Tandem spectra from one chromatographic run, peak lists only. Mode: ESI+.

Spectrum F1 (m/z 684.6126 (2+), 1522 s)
productMz: [83.085, 95.085, 100.112, 101.115, 105.070, 106.073, 117.070, 122.096, 131.085, 132.089, 143.086, 145.101, 355.299, 356.301, 358.308, 366.363, 381.383, 382.386, 383.391, 384.326, 384.392, 385.329, 386.342, 387.343, 401.354, 402.355, 646.626, 648.639]
relInt: [5, 6, 33, 7, 53, 12, 24, 9, 33, 10, 5, 14, 11, 14, 6, 6, 9, 30, 32, 74, 18, 100, 18, 6, 17, 27, 6, 48]

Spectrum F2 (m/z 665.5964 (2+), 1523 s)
productMz: [55.054, 100.112, 117.139, 364.357, 366.372, 381.383, 383.399, 384.326, 647.644]
relInt: [3, 99, 19, 25, 24, 100, 92, 6, 63]

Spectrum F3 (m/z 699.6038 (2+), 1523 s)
productMz: [71.085, 100.112, 105.001, 105.070, 117.070, 120.081, 122.096, 131.085, 143.085, 145.101, 155.086, 157.101, 171.116, 173.132, 213.163, 215.078, 353.282, 355.297, 365.283, 367.297, 382.310, 384.325, 399.338, 400.318, 400.364, 401.352, 417.346, 663.581]
relInt: [5, 5, 5, 70, 14, 8, 14, 25, 8, 11, 5, 5, 7, 7, 5, 5, 7, 18, 6, 9, 38, 100, 27, 13, 25, 46, 15, 11]

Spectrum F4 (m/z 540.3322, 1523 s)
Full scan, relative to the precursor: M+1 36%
productMz: [53.783, 57.070, 63.664, 65.852, 71.085, 82.787, 93.233, 101.060, 144.255]
relInt: [56, 72, 68, 73, 72, 70, 76, 100, 83]

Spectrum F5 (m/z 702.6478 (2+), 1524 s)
productMz: [95.085, 105.070, 106.073, 117.070, 118.073, 122.096, 131.085, 132.089, 143.085, 145.101, 159.117, 187.148, 201.164, 215.179, 355.299, 356.303, 358.310, 367.299, 368.304, 375.336, 384.325, 385.329, 401.352, 402.355, 666.600]
relInt: [3, 39, 8, 18, 4, 5, 24, 7, 5, 9, 3, 4, 4, 4, 12, 14, 14, 5, 5, 4, 78, 100, 34, 41, 12]

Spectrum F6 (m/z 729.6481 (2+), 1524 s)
productMz: [95.085, 105.070, 109.101, 117.070, 122.096, 131.085, 143.085, 145.101, 159.116, 185.131, 187.148, 195.117, 201.163, 355.300, 367.300, 383.329, 384.325, 385.330, 386.342, 387.342, 401.352, 402.355, 403.367, 412.357, 429.383, 666.597, 669.237, 693.628]
relInt: [5, 57, 5, 25, 4, 32, 5, 15, 5, 5, 4, 4, 5, 16, 5, 10, 100, 22, 39, 6, 43, 11, 9, 71, 30, 4, 4, 9]

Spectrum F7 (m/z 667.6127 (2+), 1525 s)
productMz: [81.070, 83.085, 95.086, 100.112, 101.115, 105.070, 109.101, 117.070, 117.139, 122.096, 131.086, 145.101, 187.148, 355.299, 365.359, 366.367, 367.373, 370.356, 381.383, 382.387, 383.393, 384.327, 384.401, 385.405, 386.341, 401.352, 403.367, 649.653]
relInt: [4, 5, 4, 50, 14, 86, 3, 12, 9, 7, 15, 7, 4, 6, 8, 8, 7, 4, 12, 36, 29, 50, 29, 17, 100, 8, 7, 41]

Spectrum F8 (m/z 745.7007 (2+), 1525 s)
productMz: [60.056, 60.081, 83.086, 105.070, 117.070, 122.097, 131.085, 145.101, 355.298, 356.304, 367.300, 384.325, 385.330, 386.341, 387.344, 401.352, 402.354, 403.368, 404.370, 665.600, 668.611, 703.224]
relInt: [6, 10, 4, 37, 12, 7, 14, 4, 14, 4, 5, 100, 28, 30, 40, 54, 10, 8, 13, 14, 6, 4]

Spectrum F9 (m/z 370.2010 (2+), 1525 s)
productMz: [70.065, 81.070, 84.081, 86.060, 87.044, 95.085, 107.049, 109.101, 110.060, 121.102, 123.117, 128.071, 131.049, 133.065, 145.065, 147.116, 149.133, 161.133, 162.136, 198.185, 198.203, 199.189, 222.111, 310.144, 325.329, 328.155, 352.193, 370.201]
relInt: [2, 2, 9, 3, 2, 2, 3, 2, 2, 1, 2, 1, 2, 3, 2, 3, 3, 2, 2, 4, 2, 4, 2, 2, 8, 10, 2, 100]

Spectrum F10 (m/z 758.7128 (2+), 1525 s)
productMz: [58.065, 63.555, 74.096, 78.533, 91.998, 102.621, 105.070, 116.915, 117.070, 122.096, 127.369, 131.085, 145.101, 173.132, 200.126, 237.010, 253.904, 355.303, 367.298, 381.135, 384.326, 386.342, 401.353, 412.358, 414.372, 431.398]
relInt: [10, 3, 100, 4, 7, 4, 38, 4, 5, 7, 3, 11, 5, 5, 4, 3, 4, 8, 5, 4, 65, 22, 27, 5, 63, 13]

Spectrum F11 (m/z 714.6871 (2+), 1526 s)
productMz: [58.065, 105.070, 106.073, 117.070, 122.096, 131.085, 355.299, 358.311, 384.324, 385.329, 386.341, 387.344, 401.353, 402.353, 403.368, 414.373, 415.375, 432.402]
relInt: [3, 60, 4, 4, 5, 5, 4, 3, 13, 12, 100, 4, 6, 3, 16, 23, 26, 4]

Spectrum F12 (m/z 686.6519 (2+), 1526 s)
productMz: [95.085, 105.070, 106.073, 117.070, 122.096, 131.085, 132.089, 145.101, 355.298, 356.303, 384.325, 385.329, 386.341, 387.344, 401.352, 402.356, 403.367, 404.372]
relInt: [3, 78, 17, 13, 10, 12, 6, 5, 7, 7, 38, 53, 88, 100, 13, 19, 13, 14]

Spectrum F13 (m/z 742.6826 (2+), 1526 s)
productMz: [51.878, 53.837, 53.987, 58.065, 74.097, 77.294, 89.521, 105.070, 112.852, 126.208, 131.085, 156.874, 180.008, 310.679, 355.298, 384.326, 386.342, 401.351, 403.367, 414.371, 435.229, 645.287, 704.168]
relInt: [8, 7, 7, 91, 16, 11, 7, 45, 10, 10, 20, 9, 9, 11, 10, 57, 100, 34, 18, 27, 11, 10, 10]

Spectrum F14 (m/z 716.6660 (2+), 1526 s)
productMz: [59.049, 105.070, 117.070, 122.096, 131.085, 143.085, 145.101, 355.299, 358.310, 372.324, 375.335, 384.326, 385.328, 386.341, 387.344, 388.346, 401.351, 403.368, 667.605, 711.158]
relInt: [3, 57, 7, 6, 10, 4, 6, 9, 19, 8, 6, 62, 3, 100, 9, 5, 36, 25, 9, 3]

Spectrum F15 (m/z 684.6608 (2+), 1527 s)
productMz: [83.085, 100.112, 101.115, 105.070, 106.073, 117.070, 117.139, 122.096, 131.085, 132.088, 145.101, 187.148, 355.299, 356.302, 365.359, 366.361, 367.367, 381.384, 382.386, 383.390, 384.325, 384.388, 385.329, 386.341, 401.355, 402.357, 648.639, 666.602]
relInt: [5, 30, 12, 64, 9, 26, 6, 7, 33, 6, 11, 7, 15, 18, 9, 5, 6, 12, 39, 34, 82, 21, 100, 26, 20, 25, 44, 7]

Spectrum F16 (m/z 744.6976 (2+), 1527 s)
productMz: [58.065, 59.049, 59.061, 60.056, 60.081, 105.070, 117.070, 122.096, 131.086, 145.101, 355.299, 367.301, 382.311, 384.326, 386.341, 399.338, 400.357, 401.352, 403.366, 417.347, 663.578, 667.611, 681.592]
relInt: [4, 4, 11, 7, 17, 54, 11, 11, 15, 4, 12, 3, 6, 88, 100, 7, 6, 38, 26, 3, 4, 13, 4]

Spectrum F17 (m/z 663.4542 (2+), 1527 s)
productMz: [57.070, 100.112, 117.138, 144.080, 327.078, 364.357, 381.383, 383.141, 439.204, 495.266, 551.328, 607.392, 641.943, 645.627]
relInt: [6, 38, 6, 3, 5, 15, 58, 17, 51, 100, 31, 9, 3, 17]

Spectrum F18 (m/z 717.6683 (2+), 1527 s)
productMz: [95.085, 105.070, 106.073, 117.070, 120.081, 122.096, 131.085, 145.101, 159.117, 173.134, 355.298, 358.309, 359.313, 372.326, 382.309, 384.326, 385.330, 386.341, 387.345, 399.336, 400.321, 401.352, 402.355, 403.367, 404.371, 417.346, 663.579, 681.594]
relInt: [5, 100, 6, 17, 6, 21, 20, 9, 7, 4, 13, 5, 6, 23, 23, 86, 26, 24, 32, 21, 12, 41, 10, 8, 7, 27, 8, 7]

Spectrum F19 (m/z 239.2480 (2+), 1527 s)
productMz: [73.957, 89.059, 116.968, 117.971, 130.159, 133.086, 157.170, 196.040, 197.040, 239.248]
relInt: [1, 5, 3, 1, 1, 1, 9, 1, 1, 100]

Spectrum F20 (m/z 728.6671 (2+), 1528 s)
productMz: [60.081, 60.266, 100.112, 105.070, 111.194, 117.069, 122.096, 131.086, 145.102, 173.990, 190.369, 215.635, 355.299, 367.297, 381.381, 382.383, 384.276, 384.326, 386.341, 401.351, 403.368, 647.626, 665.597]
relInt: [4, 3, 4, 39, 4, 9, 5, 15, 4, 4, 3, 4, 10, 6, 5, 5, 5, 100, 28, 43, 4, 6, 8]

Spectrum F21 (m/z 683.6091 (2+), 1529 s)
productMz: [83.085, 91.998, 95.086, 97.101, 100.112, 101.115, 105.070, 117.070, 117.138, 122.096, 131.086, 145.101, 201.164, 355.298, 364.358, 365.361, 366.364, 367.299, 381.384, 382.387, 383.390, 384.325, 386.342, 401.352, 645.631, 647.636, 665.596]
relInt: [5, 4, 3, 4, 64, 20, 33, 16, 9, 3, 22, 8, 4, 17, 7, 20, 11, 7, 41, 89, 59, 100, 5, 26, 3, 79, 3]

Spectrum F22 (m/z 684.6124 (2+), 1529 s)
productMz: [100.112, 101.115, 105.070, 106.073, 117.070, 117.139, 118.050, 118.073, 122.097, 131.085, 132.089, 143.085, 145.101, 355.298, 356.302, 365.360, 366.362, 368.303, 381.383, 382.387, 383.390, 384.326, 384.390, 385.329, 386.342, 401.353, 402.356, 648.639]
relInt: [31, 13, 56, 12, 20, 8, 7, 7, 7, 33, 8, 7, 15, 18, 17, 6, 8, 7, 13, 35, 47, 90, 21, 100, 18, 27, 30, 47]

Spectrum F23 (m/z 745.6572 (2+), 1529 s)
productMz: [59.049, 59.061, 60.081, 105.070, 106.073, 117.070, 122.096, 131.086, 145.101, 174.243, 201.164, 250.433, 301.316, 355.299, 356.303, 367.298, 384.326, 385.329, 386.340, 387.345, 399.334, 401.353, 402.354, 403.368, 404.370, 664.589, 665.596, 668.616]
relInt: [3, 4, 10, 40, 5, 14, 7, 14, 6, 3, 6, 4, 4, 13, 4, 4, 100, 36, 41, 40, 4, 64, 18, 7, 12, 5, 19, 7]

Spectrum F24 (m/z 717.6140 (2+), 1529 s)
productMz: [95.086, 105.070, 106.073, 117.070, 120.080, 122.096, 131.085, 145.101, 157.101, 173.132, 355.299, 359.314, 367.299, 372.324, 382.309, 384.325, 385.330, 386.340, 387.344, 399.337, 400.319, 401.352, 402.354, 403.365, 417.348, 663.577, 668.615, 681.584]
relInt: [7, 98, 8, 18, 6, 22, 31, 13, 6, 6, 23, 9, 5, 25, 24, 100, 24, 30, 46, 17, 17, 39, 12, 9, 30, 13, 7, 10]

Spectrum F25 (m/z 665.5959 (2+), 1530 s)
productMz: [83.085, 100.112, 117.138, 364.356, 366.373, 381.383, 383.399, 384.327, 647.644]
relInt: [5, 96, 20, 24, 18, 99, 100, 4, 70]

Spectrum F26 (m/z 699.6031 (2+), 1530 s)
productMz: [81.070, 105.001, 105.070, 109.102, 117.070, 120.081, 122.096, 131.085, 143.085, 145.101, 148.460, 155.085, 159.116, 173.132, 187.148, 201.164, 347.276, 355.299, 365.283, 367.299, 382.309, 384.325, 399.337, 400.313, 400.363, 401.351, 417.343, 663.578]
relInt: [5, 7, 74, 5, 17, 5, 14, 20, 5, 12, 5, 8, 8, 6, 6, 6, 4, 13, 10, 8, 32, 100, 27, 8, 26, 40, 18, 17]

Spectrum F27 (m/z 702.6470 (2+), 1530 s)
productMz: [95.085, 105.070, 106.073, 109.101, 117.070, 118.073, 120.081, 122.096, 131.085, 132.089, 143.085, 145.101, 146.104, 159.116, 173.132, 187.148, 201.163, 355.299, 356.301, 358.309, 367.298, 368.301, 375.337, 384.325, 385.328, 401.351, 402.356, 666.598]
relInt: [4, 41, 6, 3, 23, 3, 3, 5, 26, 7, 4, 8, 4, 5, 4, 4, 4, 13, 13, 12, 5, 5, 4, 81, 100, 34, 45, 10]

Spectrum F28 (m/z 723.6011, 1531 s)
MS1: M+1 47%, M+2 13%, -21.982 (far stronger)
productMz: [50.952, 59.049, 59.061, 88.994, 91.998, 172.816, 495.270, 550.413, 692.724, 723.600]
relInt: [1, 3, 3, 2, 3, 2, 2, 2, 2, 100]

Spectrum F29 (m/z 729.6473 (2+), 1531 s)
productMz: [81.070, 91.991, 95.085, 105.070, 109.101, 117.070, 122.096, 131.085, 143.085, 145.101, 159.118, 173.132, 187.148, 201.163, 355.298, 367.297, 383.329, 384.326, 385.330, 386.341, 401.352, 402.354, 403.369, 412.357, 429.384, 667.608, 681.817, 693.633]
relInt: [4, 4, 5, 57, 4, 25, 8, 30, 5, 13, 4, 6, 6, 4, 18, 6, 9, 100, 26, 38, 46, 12, 8, 74, 40, 5, 4, 6]

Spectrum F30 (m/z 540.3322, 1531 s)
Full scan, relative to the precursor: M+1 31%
productMz: [103.123, 144.119, 344.111, 358.694]
relInt: [80, 83, 83, 100]

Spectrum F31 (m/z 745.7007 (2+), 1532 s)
productMz: [59.061, 60.056, 60.081, 105.070, 106.074, 117.070, 122.097, 131.085, 145.101, 148.991, 355.299, 356.299, 367.299, 384.325, 385.329, 386.340, 387.345, 401.353, 402.356, 403.366, 404.371, 604.126, 665.601]
relInt: [4, 6, 10, 39, 6, 12, 8, 20, 5, 3, 12, 4, 5, 100, 28, 31, 37, 65, 14, 8, 10, 4, 15]

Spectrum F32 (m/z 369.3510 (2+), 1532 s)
productMz: [57.070, 69.070, 71.086, 81.070, 83.085, 93.070, 95.085, 97.101, 109.101, 119.085, 121.101, 123.117, 133.101, 135.117, 147.117, 149.132, 161.132, 163.149, 175.147, 177.163, 197.201, 198.185, 215.180, 215.211, 243.210, 259.241, 324.326, 369.349]
relInt: [5, 5, 6, 13, 10, 7, 14, 6, 14, 5, 6, 8, 9, 10, 27, 10, 22, 7, 6, 5, 11, 81, 6, 21, 6, 6, 100, 24]

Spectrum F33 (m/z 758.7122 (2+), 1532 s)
productMz: [58.065, 74.096, 87.259, 105.070, 117.070, 122.096, 131.085, 142.768, 144.112, 215.328, 223.856, 355.298, 367.300, 384.325, 386.340, 401.352, 414.373, 431.399, 695.646]
relInt: [8, 100, 4, 33, 11, 4, 8, 4, 3, 3, 4, 8, 3, 46, 9, 25, 59, 14, 5]

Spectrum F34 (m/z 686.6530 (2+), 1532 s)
productMz: [95.085, 105.070, 106.073, 117.070, 122.096, 131.085, 132.089, 145.101, 355.298, 356.303, 384.326, 385.329, 386.341, 387.345, 401.352, 402.356, 403.368, 404.370, 668.615]
relInt: [4, 81, 15, 10, 10, 16, 4, 5, 6, 8, 36, 54, 80, 100, 11, 19, 12, 14, 5]

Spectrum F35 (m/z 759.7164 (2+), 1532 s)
productMz: [57.882, 58.065, 59.061, 67.338, 74.096, 76.938, 82.862, 97.076, 105.070, 121.444, 131.086, 135.606, 137.332, 137.423, 251.995, 335.995, 366.212, 384.325, 385.330, 401.353, 402.354, 414.373, 415.376, 432.394, 588.296]
relInt: [4, 7, 100, 4, 88, 4, 4, 8, 27, 5, 7, 4, 5, 5, 5, 5, 5, 23, 25, 13, 11, 23, 27, 6, 6]

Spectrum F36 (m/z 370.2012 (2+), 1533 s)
productMz: [67.524, 70.065, 84.081, 86.060, 95.085, 96.080, 103.039, 103.236, 107.049, 109.100, 110.060, 126.091, 128.070, 131.050, 133.065, 145.065, 145.282, 198.186, 199.188, 216.102, 220.134, 228.946, 324.326, 325.329, 328.154, 352.190, 354.900, 370.201]
relInt: [1, 2, 7, 3, 2, 1, 1, 1, 2, 1, 2, 2, 1, 2, 3, 2, 1, 4, 4, 1, 1, 1, 3, 8, 11, 3, 1, 100]

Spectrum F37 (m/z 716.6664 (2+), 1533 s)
productMz: [59.049, 101.059, 105.070, 106.073, 117.070, 122.096, 131.085, 145.101, 336.473, 355.299, 358.310, 367.298, 372.322, 375.335, 384.325, 385.331, 386.341, 387.345, 388.347, 401.352, 403.367, 404.374, 667.612]
relInt: [3, 4, 54, 4, 9, 8, 9, 4, 3, 11, 18, 6, 7, 8, 71, 3, 100, 9, 5, 33, 27, 3, 6]

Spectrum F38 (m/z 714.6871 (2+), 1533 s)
productMz: [58.065, 105.070, 106.073, 117.070, 122.096, 131.085, 358.310, 384.324, 385.329, 386.341, 387.344, 401.352, 402.353, 403.367, 414.372, 415.376, 432.404]
relInt: [4, 61, 4, 4, 6, 5, 4, 16, 13, 100, 5, 5, 4, 17, 21, 24, 3]

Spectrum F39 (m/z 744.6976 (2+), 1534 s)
productMz: [59.060, 60.056, 60.081, 105.070, 117.070, 122.096, 131.085, 145.101, 286.217, 355.298, 367.297, 382.312, 384.326, 386.341, 399.336, 400.358, 401.353, 403.367, 663.582, 667.608]
relInt: [11, 7, 12, 49, 9, 8, 12, 3, 3, 9, 3, 9, 74, 100, 6, 5, 39, 30, 4, 8]

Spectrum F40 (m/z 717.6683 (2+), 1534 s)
productMz: [105.070, 106.073, 117.070, 120.081, 122.096, 131.085, 145.101, 187.148, 355.299, 358.308, 359.312, 367.299, 372.326, 382.310, 384.325, 385.329, 386.341, 387.345, 399.336, 400.322, 401.352, 402.356, 403.370, 404.370, 417.348, 663.577, 668.617, 681.598]
relInt: [100, 7, 18, 8, 16, 22, 6, 6, 18, 5, 5, 5, 27, 23, 84, 23, 26, 35, 14, 14, 39, 11, 5, 8, 28, 9, 7, 5]

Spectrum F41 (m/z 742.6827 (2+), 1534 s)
productMz: [56.161, 58.065, 59.061, 66.148, 74.096, 88.912, 89.063, 105.070, 109.472, 117.070, 212.912, 215.750, 218.530, 250.639, 355.298, 372.201, 384.325, 386.341, 401.352, 403.368, 410.686, 414.373, 439.427, 643.425]
relInt: [6, 100, 7, 6, 26, 7, 7, 48, 8, 10, 8, 8, 7, 8, 10, 8, 69, 91, 34, 26, 7, 11, 10, 8]

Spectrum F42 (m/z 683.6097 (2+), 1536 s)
productMz: [81.070, 83.085, 95.085, 100.112, 101.115, 105.070, 117.070, 117.138, 122.096, 131.085, 143.085, 145.101, 173.132, 187.147, 355.300, 364.357, 365.360, 366.363, 367.300, 381.383, 382.387, 383.390, 384.326, 386.340, 401.352, 645.621, 647.635]
relInt: [3, 5, 3, 58, 17, 30, 18, 8, 5, 23, 3, 10, 4, 5, 15, 7, 24, 14, 6, 35, 81, 49, 100, 4, 28, 3, 75]

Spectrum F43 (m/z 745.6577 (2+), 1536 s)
productMz: [59.049, 59.060, 60.081, 88.918, 91.998, 105.070, 106.073, 109.101, 117.070, 122.096, 131.086, 132.089, 143.086, 145.101, 287.272, 355.298, 367.299, 383.313, 384.276, 384.325, 385.328, 386.342, 387.344, 401.353, 402.356, 403.366, 404.371, 665.599]
relInt: [4, 3, 12, 3, 5, 37, 8, 4, 8, 5, 14, 3, 4, 9, 4, 9, 5, 3, 6, 100, 35, 31, 41, 55, 17, 7, 8, 14]

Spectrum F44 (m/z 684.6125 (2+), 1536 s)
productMz: [100.112, 101.115, 105.070, 106.073, 117.070, 118.073, 120.080, 122.097, 131.086, 132.089, 145.101, 187.148, 355.299, 356.303, 358.309, 365.360, 368.303, 381.383, 382.389, 383.390, 384.326, 384.392, 385.329, 386.342, 387.345, 401.353, 402.355, 648.638]
relInt: [28, 17, 57, 9, 22, 7, 7, 10, 31, 7, 13, 7, 14, 14, 8, 8, 8, 15, 28, 36, 76, 18, 100, 23, 8, 21, 34, 54]

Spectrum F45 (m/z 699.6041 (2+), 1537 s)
productMz: [57.070, 81.070, 91.998, 95.085, 97.102, 105.000, 105.070, 117.070, 122.096, 131.085, 143.085, 145.101, 159.117, 173.132, 185.133, 187.148, 231.496, 355.298, 365.284, 367.301, 382.309, 384.325, 399.337, 400.317, 400.364, 401.351, 417.347, 663.579]
relInt: [6, 5, 9, 8, 6, 7, 89, 18, 13, 30, 7, 10, 5, 5, 4, 5, 5, 14, 7, 5, 33, 100, 26, 12, 22, 35, 15, 9]

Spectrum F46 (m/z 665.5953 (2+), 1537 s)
productMz: [83.085, 100.112, 117.139, 364.357, 366.373, 381.383, 383.399, 384.325, 647.644]
relInt: [6, 95, 21, 23, 23, 100, 94, 6, 69]

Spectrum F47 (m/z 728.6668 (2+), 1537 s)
productMz: [60.254, 79.130, 90.609, 95.086, 100.112, 103.140, 105.070, 117.070, 122.096, 131.085, 145.101, 173.372, 187.149, 220.837, 272.267, 272.378, 275.514, 355.299, 367.300, 382.388, 383.394, 384.326, 386.341, 401.352, 403.368, 647.634, 665.595, 696.647]
relInt: [3, 3, 4, 3, 8, 5, 31, 11, 5, 16, 7, 4, 4, 4, 5, 5, 4, 14, 7, 8, 5, 100, 29, 50, 8, 8, 6, 4]

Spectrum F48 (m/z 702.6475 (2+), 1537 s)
productMz: [81.070, 95.085, 105.070, 106.073, 109.101, 117.070, 118.073, 122.096, 131.085, 132.089, 143.085, 145.101, 159.117, 173.132, 187.148, 201.164, 355.299, 356.304, 358.310, 367.297, 368.301, 375.336, 384.326, 385.329, 401.352, 402.356, 666.600]
relInt: [4, 3, 43, 7, 3, 19, 4, 7, 29, 6, 3, 8, 4, 4, 4, 3, 12, 14, 16, 4, 6, 3, 85, 100, 34, 47, 13]

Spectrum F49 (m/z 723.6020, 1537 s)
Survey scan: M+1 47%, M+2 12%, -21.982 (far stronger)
productMz: [59.049, 59.060, 91.998, 121.128, 143.822, 495.264, 550.265, 577.294, 723.600]
relInt: [6, 3, 4, 2, 3, 4, 2, 2, 100]

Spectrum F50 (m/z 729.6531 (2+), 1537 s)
productMz: [81.070, 83.085, 95.086, 105.070, 117.070, 120.081, 122.096, 131.085, 145.101, 159.116, 173.132, 187.149, 300.232, 355.298, 367.299, 383.330, 384.325, 385.328, 386.340, 387.347, 401.352, 402.354, 403.368, 412.357, 429.383, 473.078, 693.626, 697.483]
relInt: [4, 4, 4, 59, 26, 5, 10, 33, 11, 4, 6, 5, 5, 13, 6, 9, 100, 21, 41, 5, 49, 8, 8, 64, 35, 3, 9, 4]

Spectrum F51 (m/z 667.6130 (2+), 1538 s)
productMz: [83.085, 91.998, 95.085, 100.112, 101.115, 105.070, 117.070, 117.139, 122.096, 131.085, 145.101, 159.117, 355.298, 364.357, 365.362, 366.368, 367.373, 368.379, 381.385, 382.386, 383.393, 384.325, 384.401, 385.406, 386.341, 401.352, 403.367, 649.651]
relInt: [6, 5, 5, 51, 14, 85, 15, 11, 7, 18, 7, 5, 8, 4, 8, 5, 6, 5, 13, 33, 32, 41, 31, 23, 100, 7, 7, 42]

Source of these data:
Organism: Homo sapiens
Instrument: Thermo Q Exactive Orbitrap
Preparation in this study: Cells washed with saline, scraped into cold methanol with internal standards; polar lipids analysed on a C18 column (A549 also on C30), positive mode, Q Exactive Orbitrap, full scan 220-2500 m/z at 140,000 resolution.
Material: lung cancer cells
Method: reversed phase C30, positive mode
Strain: A549
Time: 24 hours
Genotype: wild type
Data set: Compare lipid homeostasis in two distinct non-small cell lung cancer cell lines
